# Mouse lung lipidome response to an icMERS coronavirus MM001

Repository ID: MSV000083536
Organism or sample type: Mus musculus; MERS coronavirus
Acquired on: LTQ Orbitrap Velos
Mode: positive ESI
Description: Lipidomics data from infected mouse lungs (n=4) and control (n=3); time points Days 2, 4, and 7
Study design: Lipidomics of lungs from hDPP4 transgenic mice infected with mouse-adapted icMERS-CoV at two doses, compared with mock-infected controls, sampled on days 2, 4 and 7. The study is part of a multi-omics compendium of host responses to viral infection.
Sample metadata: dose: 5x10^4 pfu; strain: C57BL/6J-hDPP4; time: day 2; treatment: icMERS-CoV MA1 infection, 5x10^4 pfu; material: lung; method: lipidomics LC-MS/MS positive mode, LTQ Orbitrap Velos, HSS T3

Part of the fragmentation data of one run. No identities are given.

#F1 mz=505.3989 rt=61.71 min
| m/z | rel. int. |
|---|---|
| 149.030 | 30 |
| 163.212 | 37 |
| 337.416 | 31 |
| 407.479 | 33 |
| 413.510 | 27 |
| 431.494 | 41 |
| 455.536 | 90 |
| 473.548 | 31 |
| 487.564 | 999 |
| 488.548 | 72 |

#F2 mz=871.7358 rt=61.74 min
| m/z | rel. int. |
|---|---|
| 95.086 | 42 |
| 106.930 | 43 |
| 149.074 | 49 |
| 184.073 | 999 |
| 185.076 | 151 |
| 205.075 | 50 |
| 263.865 | 40 |
| 581.799 | 42 |
| 624.831 | 44 |
| 686.615 | 202 |

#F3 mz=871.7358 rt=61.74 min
| m/z | rel. int. |
|---|---|
| 184.053 | 33 |
| 615.500 | 47 |
| 685.657 | 106 |
| 686.721 | 999 |
| 773.689 | 38 |
| 811.801 | 88 |
| 812.790 | 99 |
| 813.795 | 112 |
| 853.910 | 91 |
| 854.750 | 43 |

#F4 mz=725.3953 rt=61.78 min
| m/z | rel. int. |
|---|---|
| 333.412 | 228 |
| 340.064 | 231 |
| 351.405 | 999 |
| 706.663 | 44 |
| 708.359 | 567 |

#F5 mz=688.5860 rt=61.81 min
| m/z | rel. int. |
|---|---|
| 313.342 | 45 |
| 341.376 | 179 |
| 367.405 | 85 |
| 387.359 | 119 |
| 431.255 | 32 |
| 433.203 | 37 |
| 653.729 | 185 |
| 670.955 | 62 |
| 671.716 | 999 |
| 672.327 | 63 |

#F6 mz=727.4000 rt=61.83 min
| m/z | rel. int. |
|---|---|
| 333.395 | 163 |
| 334.382 | 73 |
| 340.102 | 154 |
| 341.158 | 107 |
| 342.152 | 216 |
| 351.353 | 999 |
| 353.420 | 591 |
| 453.491 | 76 |
| 454.487 | 68 |
| 710.343 | 985 |

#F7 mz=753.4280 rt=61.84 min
| m/z | rel. int. |
|---|---|
| 364.397 | 860 |
| 365.356 | 570 |
| 390.427 | 391 |
| 392.397 | 991 |
| 393.393 | 999 |
| 480.474 | 346 |
| 612.697 | 746 |
| 628.826 | 452 |
| 629.809 | 369 |
| 735.691 | 660 |

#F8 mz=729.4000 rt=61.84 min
| m/z | rel. int. |
|---|---|
| 339.998 | 214 |
| 342.169 | 195 |
| 351.431 | 354 |
| 365.425 | 205 |
| 391.443 | 309 |
| 392.427 | 282 |
| 669.626 | 290 |
| 711.116 | 582 |
| 711.840 | 982 |
| 712.536 | 999 |

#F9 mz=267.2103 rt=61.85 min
| m/z | rel. int. |
|---|---|
| 123.138 | 257 |
| 171.108 | 255 |
| 173.121 | 270 |
| 183.194 | 271 |
| 185.189 | 313 |
| 193.225 | 432 |
| 197.133 | 663 |
| 211.125 | 999 |
| 225.188 | 383 |
| 249.208 | 334 |

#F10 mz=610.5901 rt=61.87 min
| m/z | rel. int. |
|---|---|
| 262.323 | 999 |
| 266.324 | 29 |
| 355.154 | 151 |
| 362.424 | 62 |
| 364.442 | 25 |
| 366.441 | 56 |
| 575.675 | 27 |
| 592.761 | 38 |
| 593.703 | 240 |

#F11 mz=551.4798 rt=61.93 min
| m/z | rel. int. |
|---|---|
| 239.233 | 34 |
| 267.219 | 999 |
| 495.396 | 47 |

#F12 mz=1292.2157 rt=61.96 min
| m/z | rel. int. |
|---|---|
| 611.238 | 310 |
| 654.557 | 212 |
| 710.617 | 323 |
| 858.805 | 207 |
| 1125.069 | 211 |
| 1174.878 | 310 |
| 1215.287 | 261 |
| 1246.632 | 240 |
| 1275.205 | 999 |
| 1275.848 | 353 |

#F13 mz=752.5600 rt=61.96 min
| m/z | rel. int. |
|---|---|
| 361.335 | 270 |
| 364.276 | 874 |
| 389.344 | 339 |
| 392.348 | 999 |
| 453.518 | 567 |
| 479.450 | 654 |
| 577.616 | 317 |
| 611.651 | 406 |
| 628.693 | 217 |
| 734.694 | 315 |

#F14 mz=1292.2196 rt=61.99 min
| m/z | rel. int. |
|---|---|
| 624.471 | 259 |
| 653.595 | 636 |
| 682.050 | 318 |
| 769.645 | 351 |
| 856.695 | 269 |
| 932.217 | 492 |
| 1263.752 | 276 |
| 1274.199 | 999 |
| 1275.021 | 355 |
| 1292.237 | 831 |

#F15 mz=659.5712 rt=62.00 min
| m/z | rel. int. |
|---|---|
| 265.321 | 131 |
| 315.379 | 165 |
| 321.387 | 305 |
| 327.371 | 141 |
| 375.373 | 111 |
| 405.498 | 102 |
| 585.773 | 118 |
| 601.735 | 107 |
| 641.719 | 999 |
| 642.586 | 139 |

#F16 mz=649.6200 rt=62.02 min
| m/z | rel. int. |
|---|---|
| 551.618 | 44 |
| 557.760 | 68 |
| 589.694 | 62 |
| 591.637 | 43 |
| 592.630 | 30 |
| 593.559 | 133 |
| 613.774 | 54 |
| 617.715 | 89 |
| 631.677 | 999 |
| 632.721 | 150 |

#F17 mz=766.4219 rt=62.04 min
| m/z | rel. int. |
|---|---|
| 184.094 | 226 |
| 264.308 | 130 |
| 466.453 | 83 |
| 467.427 | 179 |
| 493.498 | 83 |
| 586.740 | 226 |
| 604.793 | 80 |
| 625.714 | 999 |
| 748.898 | 76 |
| 749.665 | 117 |

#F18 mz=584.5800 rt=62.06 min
| m/z | rel. int. |
|---|---|
| 262.271 | 999 |
| 263.210 | 39 |
| 340.405 | 71 |
| 566.582 | 22 |
| 567.591 | 46 |

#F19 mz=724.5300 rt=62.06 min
| m/z | rel. int. |
|---|---|
| 333.370 | 219 |
| 340.090 | 71 |
| 351.436 | 793 |
| 361.328 | 259 |
| 364.356 | 999 |
| 425.296 | 48 |
| 484.422 | 56 |
| 706.565 | 239 |
| 707.737 | 178 |
| 708.570 | 434 |

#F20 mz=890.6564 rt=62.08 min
| m/z | rel. int. |
|---|---|
| 184.115 | 999 |
| 549.670 | 82 |
| 619.612 | 87 |
| 705.765 | 116 |
| 830.827 | 157 |
| 831.814 | 141 |
| 855.907 | 171 |
| 871.929 | 75 |
| 872.885 | 231 |
| 873.861 | 209 |

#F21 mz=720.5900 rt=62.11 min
| m/z | rel. int. |
|---|---|
| 184.115 | 999 |
| 185.117 | 84 |
| 186.011 | 27 |
| 463.473 | 49 |
| 579.702 | 237 |
| 605.696 | 38 |
| 622.766 | 34 |
| 685.914 | 25 |
| 702.856 | 51 |
| 703.835 | 56 |

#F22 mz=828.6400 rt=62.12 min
| m/z | rel. int. |
|---|---|
| 184.068 | 522 |
| 185.056 | 77 |
| 495.529 | 43 |
| 685.759 | 111 |
| 686.803 | 130 |
| 687.756 | 999 |
| 769.679 | 144 |
| 785.678 | 136 |
| 810.828 | 143 |
| 811.830 | 37 |

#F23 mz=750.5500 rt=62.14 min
| m/z | rel. int. |
|---|---|
| 184.093 | 667 |
| 185.060 | 185 |
| 361.345 | 231 |
| 364.303 | 836 |
| 371.086 | 150 |
| 387.378 | 307 |
| 390.326 | 999 |
| 609.664 | 159 |
| 626.747 | 307 |
| 732.698 | 366 |

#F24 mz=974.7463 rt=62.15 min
| m/z | rel. int. |
|---|---|
| 184.074 | 369 |
| 252.268 | 129 |
| 264.268 | 999 |
| 282.279 | 124 |
| 373.199 | 155 |
| 374.200 | 56 |
| 632.640 | 85 |
| 845.621 | 72 |
| 846.635 | 119 |
| 847.649 | 89 |

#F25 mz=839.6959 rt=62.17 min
| m/z | rel. int. |
|---|---|
| 184.070 | 791 |
| 185.125 | 22 |
| 654.653 | 58 |
| 655.718 | 25 |
| 656.701 | 75 |
| 698.825 | 51 |
| 778.780 | 30 |
| 779.765 | 441 |
| 780.750 | 999 |
| 821.829 | 194 |

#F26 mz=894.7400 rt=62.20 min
| m/z | rel. int. |
|---|---|
| 549.628 | 675 |
| 587.599 | 461 |
| 589.612 | 396 |
| 615.639 | 203 |
| 709.762 | 486 |
| 719.746 | 440 |
| 825.885 | 220 |
| 843.749 | 999 |
| 859.893 | 249 |
| 876.845 | 287 |

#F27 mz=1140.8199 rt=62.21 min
| m/z | rel. int. |
|---|---|
| 501.506 | 107 |
| 514.423 | 162 |
| 529.074 | 201 |
| 538.473 | 161 |
| 609.869 | 105 |
| 851.147 | 129 |
| 1010.829 | 109 |
| 1096.984 | 191 |
| 1112.986 | 182 |
| 1123.136 | 999 |

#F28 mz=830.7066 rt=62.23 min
| m/z | rel. int. |
|---|---|
| 184.140 | 69 |
| 414.475 | 54 |
| 509.462 | 25 |
| 667.957 | 30 |
| 668.783 | 999 |
| 669.537 | 61 |
| 689.723 | 116 |
| 707.676 | 62 |
| 787.740 | 548 |
| 812.844 | 74 |

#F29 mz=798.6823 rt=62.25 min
| m/z | rel. int. |
|---|---|
| 184.095 | 660 |
| 525.498 | 83 |
| 618.867 | 85 |
| 656.764 | 75 |
| 657.719 | 999 |
| 737.714 | 133 |
| 738.788 | 59 |
| 739.773 | 508 |
| 755.756 | 72 |
| 780.865 | 704 |

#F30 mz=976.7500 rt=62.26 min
| m/z | rel. int. |
|---|---|
| 577.630 | 26 |
| 632.806 | 65 |
| 633.778 | 120 |
| 634.746 | 187 |
| 651.765 | 27 |
| 652.788 | 95 |
| 923.830 | 22 |
| 941.893 | 35 |
| 958.867 | 999 |
| 959.875 | 54 |
